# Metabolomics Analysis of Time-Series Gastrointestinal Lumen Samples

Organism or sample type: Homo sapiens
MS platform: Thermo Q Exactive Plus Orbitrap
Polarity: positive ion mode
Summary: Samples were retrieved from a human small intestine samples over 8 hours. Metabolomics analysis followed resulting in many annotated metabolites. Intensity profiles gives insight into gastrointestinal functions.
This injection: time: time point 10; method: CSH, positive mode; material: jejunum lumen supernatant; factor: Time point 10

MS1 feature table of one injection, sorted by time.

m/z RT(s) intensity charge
136.5901 77 1.4e5 -
636.3275 77 1.4e5 -
530.3242 77 4.5e5 1
142.0044 77 3.1e5 -
677.3749 77 1.6e5 -
214.0325 78 5.4e5 -
488.2768 78 3.2e5 1
1063.6755 78 2.9e5 1
214.0351 78 4.3e5 -
991.6772 78 2.3e5 -
124.3367 78 1.9e5 -
510.2594 78 1.7e5 -
300.2911 79 8.5e5 1
124.0859 79 8.0e5 -
534.2981 79 6.7e5 1
586.3119 79 6.6e5 1
184.0741 79 6.0e5 -
282.2805 79 3.8e5 1
496.1407 79 3.4e5 -
124.3338 79 3.0e5 -
448.3440 79 2.9e5 1
580.2949 79 2.9e5 1
522.3393 79 2.7e5 -
765.9920 79 2.3e5 -
496.5538 79 2.2e5 -
648.2827 79 1.9e5 -
518.8261 79 1.7e5 -
425.2531 79 1.4e5 -
576.2827 79 1.4e5 -
478.3311 79 1.4e5 1
343.3335 79 2.5e5 -
322.2732 79 2.5e5 -
351.2747 80 1.7e5 -
616.3484 80 6.6e5 1
312.2546 80 6.2e5 1
280.2648 80 1.8e5 -
340.2861 81 7.1e5 1
488.3605 81 5.8e5 1
317.2101 81 5.1e5 1
361.2363 81 4.7e5 1
288.9233 81 4.2e5 -
227.1285 81 2.6e5 -
532.3867 81 2.0e5 -
196.1811 81 1.7e5 -
428.3389 81 1.1e6 1
383.2806 81 5.2e5 1
214.1465 81 4.8e5 1
472.3652 81 2.9e5 1
405.2631 81 2.4e5 -
214.1096 81 2.1e5 -
220.9353 81 1.9e5 -
212.0752 81 1.8e5 -
470.3861 81 1.7e5 -
226.9522 81 1.7e5 -
278.8944 81 1.4e5 -
356.9110 82 1.4e5 -
159.0117 83 2.3e5 -
392.2895 83 1.4e5 -
258.0987 83 1.5e5 -
214.0749 84 2.8e5 -
396.3123 84 1.8e5 -
450.3597 84 1.4e5 -
337.2750 84 7.9e5 1
677.3749 84 4.4e5 -
499.3281 84 3.6e5 1
245.2274 84 3.3e5 -
136.5868 84 1.7e5 -
205.1960 84 1.5e5 -
263.2381 84 1.0e6 1
672.4184 84 8.3e5 -
332.3325 84 6.9e5 1
586.3129 84 5.2e5 -
517.3393 84 4.4e5 -
368.2810 84 4.3e5 -
1041.6909 84 3.4e5 -
129.5785 84 2.5e5 -
570.3580 85 8.8e5 1
766.9950 85 5.3e5 -
439.3665 85 5.1e5 -
1015.1624 85 5.1e5 -
497.5541 86 1.1e6 -
1258.3176 86 1.1e6 2
762.9821 86 9.9e5 2
125.0003 86 6.7e5 -
247.9149 86 5.2e5 -
124.5871 86 4.6e5 -
247.9216 86 3.4e5 -
1002.6653 87 1.0e6 2
1018.6386 87 7.5e5 2
1292.8115 87 3.2e5 -
304.1756 87 1.1e6 -
1259.8207 87 9.9e5 -
124.5843 87 8.3e5 -
1262.8322 87 7.6e5 -
304.1829 87 7.0e5 -
412.3081 87 3.5e5 -
515.8158 87 7.9e5 -
130.5868 87 7.6e5 -
1509.4920 87 7.5e5 -
130.5896 87 3.7e5 -
